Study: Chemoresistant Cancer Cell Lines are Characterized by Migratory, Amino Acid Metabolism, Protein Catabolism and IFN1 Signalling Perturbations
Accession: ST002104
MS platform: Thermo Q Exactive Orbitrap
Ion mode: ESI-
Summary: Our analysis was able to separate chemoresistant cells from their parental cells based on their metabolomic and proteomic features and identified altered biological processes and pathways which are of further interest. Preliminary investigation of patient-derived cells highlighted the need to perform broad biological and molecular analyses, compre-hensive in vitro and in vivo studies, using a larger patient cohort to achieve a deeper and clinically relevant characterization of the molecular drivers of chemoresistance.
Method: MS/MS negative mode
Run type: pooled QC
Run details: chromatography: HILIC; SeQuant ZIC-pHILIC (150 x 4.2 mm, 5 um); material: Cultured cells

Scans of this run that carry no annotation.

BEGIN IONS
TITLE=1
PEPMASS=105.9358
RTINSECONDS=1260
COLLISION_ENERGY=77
79.118 27
103.531 28
103.920 46
105.936 999
END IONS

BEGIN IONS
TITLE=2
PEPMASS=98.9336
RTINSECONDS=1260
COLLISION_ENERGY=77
60.993 178
78.959 87
80.923 59
80.963 172
84.914 50
92.068 60
98.934 999
END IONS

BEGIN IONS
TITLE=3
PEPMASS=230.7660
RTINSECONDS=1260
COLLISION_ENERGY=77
127.897 58
132.868 999
END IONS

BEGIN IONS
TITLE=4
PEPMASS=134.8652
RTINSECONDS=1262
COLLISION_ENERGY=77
78.959 8
109.942 7
134.865 999
END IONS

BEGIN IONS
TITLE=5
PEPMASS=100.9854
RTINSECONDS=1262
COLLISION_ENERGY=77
52.046 48
56.996 999
60.993 873
80.012 102
92.068 69
END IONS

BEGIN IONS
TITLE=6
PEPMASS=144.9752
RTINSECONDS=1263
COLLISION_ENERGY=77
56.995 112
60.993 61
99.925 237
101.061 999
102.064 61
END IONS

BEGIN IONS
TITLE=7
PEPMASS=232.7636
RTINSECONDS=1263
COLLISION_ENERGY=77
78.959 177
92.066 59
132.868 718
134.865 999
END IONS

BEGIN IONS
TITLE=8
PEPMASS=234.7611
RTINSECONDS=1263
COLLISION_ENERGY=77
67.979 43
71.894 52
78.959 86
92.069 74
114.017 49
132.868 165
134.865 999
136.863 523
220.146 133
END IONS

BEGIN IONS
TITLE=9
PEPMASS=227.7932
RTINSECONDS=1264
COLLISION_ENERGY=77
59.985 96
92.067 181
98.907 91
103.075 62
125.900 836
127.897 999
131.083 125
END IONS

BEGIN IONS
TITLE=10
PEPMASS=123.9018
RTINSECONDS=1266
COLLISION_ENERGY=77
59.985 19
92.067 10
123.902 999
END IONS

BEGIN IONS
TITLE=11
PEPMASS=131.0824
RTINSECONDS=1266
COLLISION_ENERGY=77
80.042 31
87.045 50
131.082 999
END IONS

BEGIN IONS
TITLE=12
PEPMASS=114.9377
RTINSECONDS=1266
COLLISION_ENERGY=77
71.014 45
96.927 135
114.938 999
END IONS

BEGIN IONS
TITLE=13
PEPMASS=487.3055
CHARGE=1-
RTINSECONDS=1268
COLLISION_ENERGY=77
66.981 353
78.959 999
474.855 415
483.732 411
END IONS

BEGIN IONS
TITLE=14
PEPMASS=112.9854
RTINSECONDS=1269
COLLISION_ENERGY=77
59.478 42
68.996 999
END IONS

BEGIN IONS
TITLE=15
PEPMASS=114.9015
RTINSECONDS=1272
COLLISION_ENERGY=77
71.014 28
92.067 18
96.927 121
114.902 999
END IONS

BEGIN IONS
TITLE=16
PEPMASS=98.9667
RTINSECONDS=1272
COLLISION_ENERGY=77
60.993 893
78.959 450
79.963 198
80.923 303
80.963 999
81.953 236
92.067 372
97.110 227
END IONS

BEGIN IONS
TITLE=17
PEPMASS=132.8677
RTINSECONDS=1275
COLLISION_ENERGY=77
71.014 12
115.003 10
132.868 999
END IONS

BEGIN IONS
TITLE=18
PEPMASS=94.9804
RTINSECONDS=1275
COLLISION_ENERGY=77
75.962 63
76.970 999
77.969 51
94.980 458
END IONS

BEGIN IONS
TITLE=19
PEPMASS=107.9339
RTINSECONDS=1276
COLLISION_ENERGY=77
52.635 53
55.462 53
62.290 64
62.771 65
70.964 61
86.549 58
86.977 62
107.934 999
END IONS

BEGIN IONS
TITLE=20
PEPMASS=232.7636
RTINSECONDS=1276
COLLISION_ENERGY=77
78.959 173
92.067 76
132.868 651
134.865 999
END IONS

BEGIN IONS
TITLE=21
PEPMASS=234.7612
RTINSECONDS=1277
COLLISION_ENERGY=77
77.979 45
78.959 94
92.069 103
92.099 54
132.867 206
134.865 999
136.863 520
141.852 50
176.940 41
220.146 114
END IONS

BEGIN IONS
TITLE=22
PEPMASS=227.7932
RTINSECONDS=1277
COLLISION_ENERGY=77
92.064 112
92.069 136
125.900 939
127.897 999
END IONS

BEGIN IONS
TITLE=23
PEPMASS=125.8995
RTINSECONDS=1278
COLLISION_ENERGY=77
73.910 17
92.064 20
92.069 20
125.900 999
END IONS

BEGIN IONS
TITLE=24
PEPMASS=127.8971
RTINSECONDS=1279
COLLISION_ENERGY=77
50.439 53
51.133 60
58.599 58
72.486 94
94.778 97
127.897 999
END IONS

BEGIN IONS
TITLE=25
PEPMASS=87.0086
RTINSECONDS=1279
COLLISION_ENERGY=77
53.190 706
58.325 844
60.438 828
67.939 863
80.816 999
87.009 998
END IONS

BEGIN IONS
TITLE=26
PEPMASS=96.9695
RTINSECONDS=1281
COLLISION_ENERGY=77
78.959 999
96.969 67
END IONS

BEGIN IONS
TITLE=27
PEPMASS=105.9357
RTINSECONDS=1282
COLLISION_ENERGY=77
50.953 23
59.493 27
64.340 26
67.223 28
93.228 29
103.920 48
105.936 999
END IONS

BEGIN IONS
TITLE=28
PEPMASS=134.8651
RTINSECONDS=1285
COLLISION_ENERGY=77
83.105 6
90.971 9
92.069 5
109.942 8
134.865 999
END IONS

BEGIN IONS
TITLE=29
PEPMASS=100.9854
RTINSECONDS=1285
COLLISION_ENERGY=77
56.996 999
60.993 880
80.012 94
80.072 46
END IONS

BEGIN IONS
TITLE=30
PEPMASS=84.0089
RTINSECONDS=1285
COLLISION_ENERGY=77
55.638 347
61.226 356
66.959 999
76.359 379
80.656 387
END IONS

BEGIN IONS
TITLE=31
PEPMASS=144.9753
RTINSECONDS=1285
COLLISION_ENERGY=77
56.995 124
60.993 66
92.068 43
99.926 259
101.061 999
102.064 55
END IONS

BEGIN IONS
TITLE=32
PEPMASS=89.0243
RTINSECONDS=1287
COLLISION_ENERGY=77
71.014 26
87.008 22
89.024 999
END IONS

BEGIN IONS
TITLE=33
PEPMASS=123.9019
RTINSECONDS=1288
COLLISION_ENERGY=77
59.985 13
72.967 10
87.925 11
123.902 999
END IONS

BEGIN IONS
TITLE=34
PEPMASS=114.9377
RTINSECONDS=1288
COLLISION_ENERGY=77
71.014 25
92.066 14
96.927 140
97.931 16
114.938 999
END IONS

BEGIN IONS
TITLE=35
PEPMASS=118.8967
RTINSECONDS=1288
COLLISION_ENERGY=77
59.923 40
76.012 50
78.959 999
99.925 56
100.923 184
105.099 55
109.021 63
118.897 591
END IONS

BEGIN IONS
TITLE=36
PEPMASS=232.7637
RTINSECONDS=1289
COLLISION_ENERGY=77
78.959 226
92.067 71
123.901 42
132.868 831
134.865 999
END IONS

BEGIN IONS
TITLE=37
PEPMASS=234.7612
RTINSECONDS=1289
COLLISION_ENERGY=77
50.001 46
75.911 57
78.959 103
92.068 100
126.981 60
132.867 145
134.865 999
136.863 443
220.147 210
END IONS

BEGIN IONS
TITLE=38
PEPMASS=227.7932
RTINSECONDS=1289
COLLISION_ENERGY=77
59.985 133
78.959 105
92.065 148
92.070 131
125.900 903
127.897 999
202.769 84
END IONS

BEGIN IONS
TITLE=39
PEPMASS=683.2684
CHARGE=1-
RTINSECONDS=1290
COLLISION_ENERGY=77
78.959 999
142.919 458
202.082 768
219.110 862
487.887 590
531.306 649
537.555 486
592.312 546
END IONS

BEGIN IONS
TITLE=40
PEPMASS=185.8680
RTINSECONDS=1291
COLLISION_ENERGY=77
56.996 46
78.959 75
92.069 72
105.936 999
END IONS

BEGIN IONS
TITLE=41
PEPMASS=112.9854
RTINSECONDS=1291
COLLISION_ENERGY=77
50.477 46
51.721 45
68.996 999
81.733 65
END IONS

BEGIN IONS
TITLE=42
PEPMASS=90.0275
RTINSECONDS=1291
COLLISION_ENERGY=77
59.014 821
59.967 680
68.065 257
69.954 276
72.993 549
74.991 984
75.962 555
87.008 293
90.028 999
END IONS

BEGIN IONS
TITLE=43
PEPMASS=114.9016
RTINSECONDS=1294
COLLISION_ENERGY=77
71.014 25
96.927 118
114.901 999
END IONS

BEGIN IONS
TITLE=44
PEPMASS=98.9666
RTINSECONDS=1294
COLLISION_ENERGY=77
60.993 578
65.005 170
78.959 383
80.923 244
80.963 999
END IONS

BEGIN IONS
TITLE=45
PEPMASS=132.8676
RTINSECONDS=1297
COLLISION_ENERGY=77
71.014 9
115.003 9
132.868 999
END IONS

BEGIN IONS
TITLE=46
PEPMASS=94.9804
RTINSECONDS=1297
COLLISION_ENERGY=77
75.962 63
76.970 999
77.969 56
94.980 474
END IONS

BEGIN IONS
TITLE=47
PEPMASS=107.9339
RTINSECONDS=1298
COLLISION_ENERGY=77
59.232 67
69.438 53
70.459 59
73.003 59
84.960 64
87.216 60
107.934 999
END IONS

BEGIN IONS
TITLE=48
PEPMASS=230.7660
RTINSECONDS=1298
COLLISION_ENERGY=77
61.783 50
127.897 67
132.868 999
140.037 43
END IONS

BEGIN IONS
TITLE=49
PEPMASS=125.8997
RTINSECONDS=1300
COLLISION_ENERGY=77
63.635 17
74.617 17
91.489 20
92.066 29
92.646 20
113.683 21
125.900 999
END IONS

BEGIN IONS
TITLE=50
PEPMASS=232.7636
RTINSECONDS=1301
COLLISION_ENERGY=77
78.959 224
81.106 45
92.068 103
96.970 58
132.868 684
134.865 999
END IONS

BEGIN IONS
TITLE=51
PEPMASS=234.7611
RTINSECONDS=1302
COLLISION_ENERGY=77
51.950 50
78.959 98
92.067 113
103.096 52
113.986 47
117.870 47
132.868 110
134.865 999
136.863 375
220.146 123
230.269 52
END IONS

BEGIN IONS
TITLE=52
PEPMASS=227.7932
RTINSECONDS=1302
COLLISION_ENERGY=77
52.899 74
60.086 88
92.067 274
111.145 94
125.900 999
127.897 984
145.098 257
END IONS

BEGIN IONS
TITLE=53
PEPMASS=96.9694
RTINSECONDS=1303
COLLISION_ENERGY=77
78.959 999
96.969 63
END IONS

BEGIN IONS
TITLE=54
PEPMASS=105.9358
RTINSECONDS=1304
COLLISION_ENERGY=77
61.010 41
86.896 33
92.070 31
103.920 42
105.936 999
END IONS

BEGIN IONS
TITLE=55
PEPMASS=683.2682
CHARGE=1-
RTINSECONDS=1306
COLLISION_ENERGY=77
52.903 696
96.072 888
120.128 999
359.663 871
497.448 875
587.020 982
END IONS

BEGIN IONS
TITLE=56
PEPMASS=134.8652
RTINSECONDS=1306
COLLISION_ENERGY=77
90.971 6
109.942 5
134.865 999
END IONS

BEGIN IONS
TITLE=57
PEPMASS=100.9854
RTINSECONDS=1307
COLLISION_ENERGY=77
53.078 49
56.996 999
60.993 851
80.012 150
END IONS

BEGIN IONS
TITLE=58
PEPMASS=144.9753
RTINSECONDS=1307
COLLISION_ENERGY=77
56.995 84
99.925 253
101.061 999
102.064 53
END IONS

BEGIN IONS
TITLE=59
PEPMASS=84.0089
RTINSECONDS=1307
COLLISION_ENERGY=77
55.990 663
66.959 927
68.956 999
END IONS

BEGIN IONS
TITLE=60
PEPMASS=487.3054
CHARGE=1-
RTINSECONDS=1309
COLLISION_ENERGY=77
78.959 999
147.136 746
209.186 737
213.154 779
251.164 799
END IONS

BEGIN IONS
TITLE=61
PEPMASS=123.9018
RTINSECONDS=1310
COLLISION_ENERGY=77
53.042 7
58.060 9
59.985 12
92.065 11
96.059 10
123.902 999
END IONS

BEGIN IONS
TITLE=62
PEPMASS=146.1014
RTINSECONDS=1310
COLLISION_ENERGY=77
73.009 56
75.047 62
86.045 67
101.061 999
102.064 92
146.102 630
END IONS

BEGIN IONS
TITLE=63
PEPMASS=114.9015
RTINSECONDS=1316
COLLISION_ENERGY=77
71.014 35
84.016 20
96.927 156
114.901 999
END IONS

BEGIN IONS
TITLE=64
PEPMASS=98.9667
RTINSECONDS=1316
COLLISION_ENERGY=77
60.993 463
76.897 135
78.959 435
80.963 999
END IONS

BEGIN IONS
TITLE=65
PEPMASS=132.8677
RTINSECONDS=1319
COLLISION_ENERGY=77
71.014 10
78.959 5
115.003 10
132.868 999
END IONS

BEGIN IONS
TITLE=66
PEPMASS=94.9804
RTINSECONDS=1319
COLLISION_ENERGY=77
75.962 59
76.970 999
77.969 51
94.980 470
END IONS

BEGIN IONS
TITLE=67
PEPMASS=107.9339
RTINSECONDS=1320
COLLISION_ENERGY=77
50.125 69
60.219 64
66.653 67
85.229 67
97.406 75
107.934 999
END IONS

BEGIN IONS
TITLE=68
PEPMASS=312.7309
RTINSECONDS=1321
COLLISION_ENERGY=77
62.035 115
78.113 126
83.938 124
92.064 255
92.070 412
94.963 132
114.936 999
116.934 300
123.902 330
125.900 234
130.112 149
139.094 135
145.098 594
145.185 145
212.834 318
214.832 563
END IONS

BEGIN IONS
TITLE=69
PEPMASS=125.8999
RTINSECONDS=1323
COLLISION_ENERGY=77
60.482 13
63.360 12
69.823 13
115.838 14
125.899 999
END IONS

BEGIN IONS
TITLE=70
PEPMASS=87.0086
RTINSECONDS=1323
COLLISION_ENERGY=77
59.148 990
65.180 868
72.031 905
72.285 836
82.807 999
END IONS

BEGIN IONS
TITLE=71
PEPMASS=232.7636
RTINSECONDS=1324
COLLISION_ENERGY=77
76.894 58
78.959 207
123.902 63
132.868 597
134.865 999
212.944 66
END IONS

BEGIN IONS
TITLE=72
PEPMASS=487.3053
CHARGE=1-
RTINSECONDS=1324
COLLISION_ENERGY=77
51.050 260
78.959 999
92.068 466
107.897 314
140.936 355
END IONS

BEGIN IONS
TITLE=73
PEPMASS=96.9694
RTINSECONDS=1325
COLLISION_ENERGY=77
78.959 999
96.969 65
END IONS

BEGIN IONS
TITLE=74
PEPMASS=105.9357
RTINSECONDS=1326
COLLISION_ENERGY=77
75.031 39
92.067 59
103.920 35
105.936 999
END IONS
